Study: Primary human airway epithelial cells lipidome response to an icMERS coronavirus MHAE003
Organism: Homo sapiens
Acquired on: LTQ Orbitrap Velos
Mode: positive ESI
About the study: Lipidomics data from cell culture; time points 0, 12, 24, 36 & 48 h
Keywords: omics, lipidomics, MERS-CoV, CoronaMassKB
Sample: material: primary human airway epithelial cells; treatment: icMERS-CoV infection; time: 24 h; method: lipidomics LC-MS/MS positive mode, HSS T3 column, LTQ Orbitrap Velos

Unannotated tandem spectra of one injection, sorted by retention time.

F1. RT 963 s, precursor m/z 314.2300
1. 149.0230 100
2. 169.2041 48
3. 175.1150 35
4. 184.2259 80
5. 185.1880 67
6. 215.1833 44
7. 256.2764 61
8. 272.2726 28
9. 283.3203 75

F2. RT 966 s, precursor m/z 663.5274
1. 502.6129 7
2. 524.5879 36
3. 542.6937 11
4. 550.6320 13
5. 551.6014 100
6. 558.6526 17
7. 571.6469 5
8. 588.7264 8
9. 600.7181 7
10. 607.5666 68
11. 616.7482 11
12. 631.7194 41
13. 645.5703 4
14. 655.0248 6

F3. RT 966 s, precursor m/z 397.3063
1. 135.1251 14
2. 149.0693 10
3. 207.2405 17
4. 208.1902 18
5. 271.3000 6
6. 275.3104 15
7. 285.3484 4
8. 323.2474 8
9. 335.3622 5
10. 338.3414 4
11. 339.3373 4
12. 341.3833 14
13. 351.3965 10
14. 352.3900 8
15. 361.4291 11
16. 365.3614 17
17. 369.4517 4
18. 378.4648 13
19. 379.3901 100
20. 380.3355 7

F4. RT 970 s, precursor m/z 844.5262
1. 235.1761 5
2. 451.4437 5
3. 487.5000 16
4. 531.5493 13
5. 601.5568 5
6. 659.8276 40
7. 826.5221 10
8. 827.6976 100

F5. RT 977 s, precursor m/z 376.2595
1. 166.2181 6
2. 209.0964 6
3. 293.3146 32
4. 302.2999 19
5. 330.4103 11
6. 331.3596 10
7. 348.1488 9
8. 357.4232 14
9. 358.4000 100
10. 359.3784 29

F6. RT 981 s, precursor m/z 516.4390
1. 140.1546 9
2. 359.3650 28
3. 387.3715 7
4. 404.4899 100
5. 405.1556 8
6. 453.5187 7
7. 457.4716 34
8. 471.5070 60
9. 498.5929 14
10. 499.5401 7
11. 507.9084 5

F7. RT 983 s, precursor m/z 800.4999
1. 227.2452 100
2. 227.9414 9
3. 487.4737 10
4. 531.6024 5
5. 688.7755 5
6. 701.1791 7
7. 782.8274 7
8. 783.6931 59

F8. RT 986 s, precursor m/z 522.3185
1. 184.1252 100
2. 227.2350 6
3. 410.4423 5
4. 504.5949 12
5. 505.4740 12

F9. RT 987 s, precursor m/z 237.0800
1. 179.1967 7
2. 195.0886 100
3. 195.8965 4
4. 219.2509 38

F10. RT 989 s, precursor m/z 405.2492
1. 291.1941 21
2. 303.1814 100
3. 321.1918 10
4. 375.2513 60

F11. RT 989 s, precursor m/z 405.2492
1. 303.3205 100
2. 303.9987 11
3. 375.4060 94
4. 376.1055 7

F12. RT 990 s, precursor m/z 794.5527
1. 479.3123 7
2. 497.3226 6
3. 507.3070 5
4. 563.3694 100
5. 581.3802 15
6. 647.4274 34
7. 665.4373 4

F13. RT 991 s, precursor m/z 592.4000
1. 103.0389 100
2. 104.0422 22
3. 105.0431 8
4. 121.0645 7
5. 147.0651 10
6. 165.0907 9
7. 166.0937 6
8. 233.1886 8
9. 235.1191 5
10. 236.1203 5
11. 277.2160 12
12. 278.2192 15
13. 279.2215 11
14. 463.2446 5

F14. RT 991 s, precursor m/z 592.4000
1. 165.1157 9
2. 191.1670 12
3. 209.1396 15
4. 210.1520 8
5. 235.1888 34
6. 236.1640 25
7. 237.1488 8
8. 277.2993 24
9. 278.3172 30
10. 279.2782 30
11. 280.2342 12
12. 321.3462 18
13. 322.3317 30
14. 323.3449 16
15. 461.3857 37
16. 462.3864 100
17. 463.3646 69
18. 479.5615 8
19. 490.5730 7
20. 573.9362 12
21. 574.5792 82
22. 575.5316 84

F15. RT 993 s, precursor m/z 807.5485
1. 563.3691 32
2. 581.3800 6
3. 591.3643 5
4. 647.4272 100
5. 665.4365 28
6. 731.4840 16
7. 749.4948 11

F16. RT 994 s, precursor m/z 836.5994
1. 563.3690 40
2. 581.3813 5
3. 629.4147 4
4. 647.4271 100
5. 665.4368 22
6. 731.4841 10
7. 749.4962 9

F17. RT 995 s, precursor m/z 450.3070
1. 405.4492 100
2. 432.5284 11
3. 433.5264 8

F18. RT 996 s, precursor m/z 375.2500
1. 256.3231 6
2. 259.2480 29
3. 274.2831 74
4. 291.3250 100
5. 292.2671 11
6. 317.3504 17
7. 318.3251 21
8. 331.3953 5
9. 357.4019 9

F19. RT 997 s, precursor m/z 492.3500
1. 303.1810 9
2. 362.1574 4
3. 363.2736 100
4. 364.2767 52
5. 375.2512 5
6. 379.2684 8
7. 380.2741 5
8. 393.3206 5
9. 394.3288 5
10. 405.2485 10
11. 417.2186 4
12. 418.2215 25
13. 474.2855 7

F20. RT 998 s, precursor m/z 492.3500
1. 363.3784 100
2. 364.3750 37
3. 379.3597 20
4. 380.4216 12
5. 405.3437 75
6. 418.3554 6
7. 436.3804 8
8. 474.4629 41
9. 475.4080 4

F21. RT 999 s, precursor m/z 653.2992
1. 541.3604 20
2. 579.3943 10
3. 597.4202 100
4. 598.0834 5

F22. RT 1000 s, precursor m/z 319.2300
1. 135.1332 8
2. 137.1622 5
3. 149.1399 5
4. 179.2112 7
5. 197.2456 41
6. 217.1850 19
7. 261.2940 5
8. 263.2916 5
9. 273.2690 12
10. 283.3490 7
11. 301.3524 100
12. 302.2627 4

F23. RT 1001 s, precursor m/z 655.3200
1. 181.0258 6
2. 283.1091 8
3. 313.1199 23
4. 369.1825 41
5. 487.1277 10
6. 543.1899 90
7. 598.2392 7
8. 599.2524 100
9. 655.3140 41

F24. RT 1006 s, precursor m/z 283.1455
1. 95.1047 30
2. 123.1332 100
3. 161.1779 22
4. 191.1996 89

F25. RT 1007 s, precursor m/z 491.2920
1. 363.4101 11
2. 417.3365 24
3. 435.3442 22
4. 472.7576 4
5. 473.4477 100

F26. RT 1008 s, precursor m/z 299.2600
1. 124.9979 52
2. 133.1759 30
3. 135.1757 24
4. 140.0979 29
5. 169.2190 19
6. 174.9443 20
7. 175.8029 38
8. 189.2013 61
9. 198.2462 22
10. 199.1478 51
11. 215.2010 92
12. 217.2291 28
13. 220.9695 22
14. 228.2578 44
15. 246.2004 22
16. 247.0379 20
17. 253.2955 77
18. 258.0749 38
19. 263.3281 100
20. 283.1776 47

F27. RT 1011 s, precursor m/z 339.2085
1. 283.2968 100
2. 283.9711 11

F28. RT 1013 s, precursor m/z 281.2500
1. 97.1345 11
2. 123.1599 40
3. 125.1496 14
4. 127.1536 9
5. 135.1379 14
6. 139.1714 16
7. 153.1813 18
8. 155.1448 29
9. 161.1554 14
10. 177.1889 8
11. 179.2301 23
12. 211.2511 21
13. 221.2487 24
14. 235.2917 100
15. 246.2723 12

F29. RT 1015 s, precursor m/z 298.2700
1. 83.1128 7
2. 100.1152 7
3. 111.1491 30
4. 169.1717 7
5. 171.2238 10
6. 176.1466 9
7. 197.2518 18
8. 214.2639 9
9. 267.2529 14
10. 282.0400 100

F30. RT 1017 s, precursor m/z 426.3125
1. 228.2733 7
2. 260.2861 5
3. 267.1091 5
4. 296.3437 5
5. 339.3412 28
6. 352.3141 9
7. 353.3424 5
8. 354.2707 6
9. 363.3899 34
10. 368.4045 8
11. 380.3617 6
12. 381.3791 32
13. 382.4692 5
14. 384.2888 7
15. 390.4474 15
16. 391.4742 11
17. 394.3295 14
18. 398.4555 8
19. 407.4793 21
20. 408.4771 100
21. 409.4478 77
22. 418.0068 7

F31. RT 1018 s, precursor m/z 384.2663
1. 103.0753 5
2. 283.1454 100
3. 339.2079 69

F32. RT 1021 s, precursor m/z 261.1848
1. 135.1458 39
2. 139.0619 9
3. 149.1295 59
4. 163.2016 95
5. 177.1954 100
6. 178.0133 4
7. 187.2249 5
8. 191.2411 33
9. 203.2537 12
10. 204.2494 7

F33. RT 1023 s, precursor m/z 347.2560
1. 245.2452 8
2. 277.3104 12
3. 315.3694 100
4. 319.3130 4
5. 329.3793 30

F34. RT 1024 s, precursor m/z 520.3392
1. 184.1177 73
2. 408.4208 4
3. 457.4368 7
4. 475.4599 4
5. 502.5205 100
6. 503.5144 11
7. 512.0751 12

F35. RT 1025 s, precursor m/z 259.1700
1. 135.1313 45
2. 137.1255 25
3. 149.1399 34
4. 161.1224 6
5. 162.0952 8
6. 181.1699 6
7. 185.0734 24
8. 199.2246 5
9. 201.1872 16
10. 202.9958 100
11. 203.8365 6
12. 213.2191 4
13. 215.2164 9
14. 217.2139 18
15. 231.2872 13
16. 241.2639 47

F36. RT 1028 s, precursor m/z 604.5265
1. 353.4261 6
2. 380.3828 14
3. 465.5291 18
4. 492.5459 100
5. 493.3728 5
6. 587.5787 13

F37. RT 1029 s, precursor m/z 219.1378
1. 135.1262 70
2. 135.9578 10
3. 137.1505 7
4. 147.1938 5
5. 160.1144 5
6. 163.1521 69
7. 178.1628 15
8. 189.2294 5
9. 201.2406 100
10. 202.0537 16

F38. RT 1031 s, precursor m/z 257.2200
1. 144.1398 100
2. 170.1689 93
3. 170.7926 13
4. 187.2173 7
5. 201.2154 5
6. 215.2664 4

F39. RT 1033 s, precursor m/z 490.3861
1. 136.0523 1
2. 140.1070 1
3. 140.1433 1
4. 156.1381 1
5. 223.1298 1
6. 249.1452 1
7. 335.2552 3
8. 361.2704 1
9. 377.2534 4
10. 378.2605 12
11. 472.3524 1
12. 490.3855 100

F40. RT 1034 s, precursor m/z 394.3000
1. 205.2179 100
2. 375.4351 5
3. 376.4388 11
4. 377.4322 27

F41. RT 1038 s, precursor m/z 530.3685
1. 165.1356 6
2. 209.1688 13
3. 235.1718 7
4. 291.2632 5
5. 335.3110 7
6. 336.3479 12
7. 359.3043 11
8. 373.2583 100
9. 375.4568 4
10. 389.4666 13
11. 403.3093 9
12. 404.3559 22
13. 428.4445 5
14. 463.7026 6
15. 467.4812 13
16. 472.5094 7
17. 484.8000 10
18. 485.4653 74
19. 486.4587 4
20. 511.5834 5
21. 512.4924 29
22. 513.4875 10

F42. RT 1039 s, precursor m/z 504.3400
1. 103.0389 100
2. 104.0422 26
3. 104.1071 5
4. 105.0429 16
5. 121.0648 13
6. 122.0679 5
7. 147.0647 5
8. 165.0906 13
9. 166.0939 8
10. 209.1166 7
11. 210.1199 6
12. 277.2159 6
13. 278.2196 7
14. 279.2221 8
15. 374.1883 7
16. 375.1910 12
17. 445.2327 9
18. 504.3361 8

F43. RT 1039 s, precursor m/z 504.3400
1. 209.1756 6
2. 210.1562 4
3. 235.1985 6
4. 236.1765 4
5. 373.2928 44
6. 374.2940 100
7. 375.2949 45
8. 485.8394 5
9. 486.4718 33
10. 487.4204 17

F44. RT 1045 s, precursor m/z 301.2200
1. 123.1415 6
2. 135.1300 13
3. 149.0165 23
4. 163.1515 6
5. 175.1695 11
6. 187.2328 6
7. 199.2285 9
8. 201.1891 17
9. 215.2068 5
10. 217.1439 29
11. 227.2294 13
12. 229.2468 15
13. 231.2296 18
14. 245.2844 74
15. 255.2972 17
16. 256.2545 6
17. 259.3236 12
18. 264.1129 32
19. 265.1963 5
20. 273.2197 22
21. 283.3294 100
22. 292.1369 14

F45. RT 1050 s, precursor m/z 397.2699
1. 149.1178 7
2. 231.2704 4
3. 271.2363 27
4. 275.2865 38
5. 323.3831 9
6. 341.3611 36
7. 351.4166 12
8. 369.4500 7
9. 378.4440 11
10. 379.4427 100

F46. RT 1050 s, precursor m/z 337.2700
1. 123.0993 5
2. 191.2234 4
3. 215.1599 5
4. 263.2867 6
5. 279.3253 6
6. 281.2545 9
7. 291.3039 9
8. 301.3130 13
9. 319.3468 100
10. 320.1806 6

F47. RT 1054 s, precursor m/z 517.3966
1. 363.2739 9
2. 388.2814 8
3. 431.3362 100
4. 461.3344 9
5. 487.3985 12
6. 517.3967 86

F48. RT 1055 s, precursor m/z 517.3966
1. 362.4324 16
2. 390.4705 11
3. 461.5039 49
4. 487.5931 100
5. 499.5525 14

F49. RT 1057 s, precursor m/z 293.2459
1. 113.1157 21
2. 137.1456 45
3. 138.0701 22
4. 153.1893 53
5. 165.1866 100
6. 167.1985 63
7. 177.2039 58
8. 179.1655 53
9. 207.2406 24
10. 233.2841 86

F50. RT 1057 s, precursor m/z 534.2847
1. 105.0699 100
2. 119.0491 14
3. 121.0647 5
4. 140.1434 5
5. 195.0027 8
6. 249.1120 16
7. 390.3336 9
8. 431.3727 12

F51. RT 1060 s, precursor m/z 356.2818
1. 172.1994 17
2. 234.2004 4
3. 242.2571 6
4. 269.2723 71
5. 294.2560 5
6. 296.3715 19
7. 300.3172 34
8. 301.1512 7
9. 314.2525 11
10. 315.2213 5
11. 339.4056 100
12. 342.3475 4

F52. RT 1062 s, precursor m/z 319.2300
1. 119.1241 13
2. 123.1332 6
3. 135.1194 5
4. 149.1194 14
5. 165.1582 6
6. 175.1614 6
7. 177.0815 4
8. 179.1875 9
9. 191.2428 6
10. 197.2169 60
11. 201.1875 11
12. 207.2003 5
13. 235.2090 8
14. 261.3150 5
15. 263.2768 7
16. 273.3105 9
17. 283.3370 6
18. 301.3184 100
19. 302.3340 4

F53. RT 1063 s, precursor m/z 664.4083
1. 156.9901 26
2. 271.1340 24
3. 551.6151 13
4. 552.5911 11
5. 573.4993 5
6. 607.6981 13
7. 608.6097 41
8. 614.3461 7
9. 615.4930 100
10. 646.6525 7

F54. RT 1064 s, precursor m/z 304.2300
1. 286.2163 100
2. 304.2265 69

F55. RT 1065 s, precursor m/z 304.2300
1. 111.0852 8
2. 216.9852 4
3. 232.1641 5
4. 233.2608 14
5. 259.1933 4
6. 260.3250 6
7. 287.2686 100
8. 287.9193 12

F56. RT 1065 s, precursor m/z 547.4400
1. 349.2580 47
2. 393.3207 11
3. 435.3183 21
4. 461.3826 96
5. 547.4431 100

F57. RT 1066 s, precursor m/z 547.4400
1. 349.4146 23
2. 435.5193 46
3. 461.5662 100
4. 462.2758 7
5. 529.5709 5
6. 530.6082 12

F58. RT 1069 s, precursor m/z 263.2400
1. 95.1323 10
2. 109.1125 23
3. 119.1336 5
4. 123.1459 46
5. 132.1514 82
6. 133.1764 21
7. 137.1387 35
8. 141.1527 9
9. 146.1938 5
10. 151.1345 32
11. 161.1318 27
12. 161.8304 5
13. 163.2013 64
14. 164.0496 6
15. 189.2265 55
16. 193.0872 30
17. 193.7821 5
18. 201.1740 9
19. 203.2376 20
20. 207.2052 100
21. 208.0117 10
22. 246.1438 48

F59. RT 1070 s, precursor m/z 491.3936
1. 379.2688 83
2. 380.2734 100
3. 491.3932 51

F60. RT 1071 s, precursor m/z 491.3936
1. 379.4064 100
2. 380.4265 69

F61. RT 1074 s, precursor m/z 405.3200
1. 251.2643 100
2. 251.8667 9
3. 277.3289 4
4. 279.2014 5
5. 291.3405 6
6. 303.2801 18
7. 304.2782 7
8. 331.3655 20
9. 333.3883 30
10. 347.3972 9
11. 349.2926 7
12. 359.3856 4
13. 363.4382 5
14. 375.3853 7
15. 386.4171 11
16. 387.4288 52
17. 388.4322 9
18. 389.3413 5
19. 390.4259 30

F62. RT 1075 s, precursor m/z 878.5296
1. 229.2388 5
2. 271.2197 54
3. 385.3276 14
4. 403.3546 4
5. 457.4449 6
6. 499.1171 15
7. 613.0427 5
8. 613.6787 4
9. 801.6467 4
10. 843.6022 100
11. 860.9399 6
12. 861.8406 21

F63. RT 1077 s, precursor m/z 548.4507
1. 138.1275 1
2. 184.0732 4
3. 185.0770 1
4. 281.1956 4
5. 282.2004 2
6. 307.2117 1
7. 393.3207 6
8. 394.3264 9
9. 395.3317 2
10. 436.3267 15
11. 437.3311 10
12. 476.4055 1
13. 548.4514 100
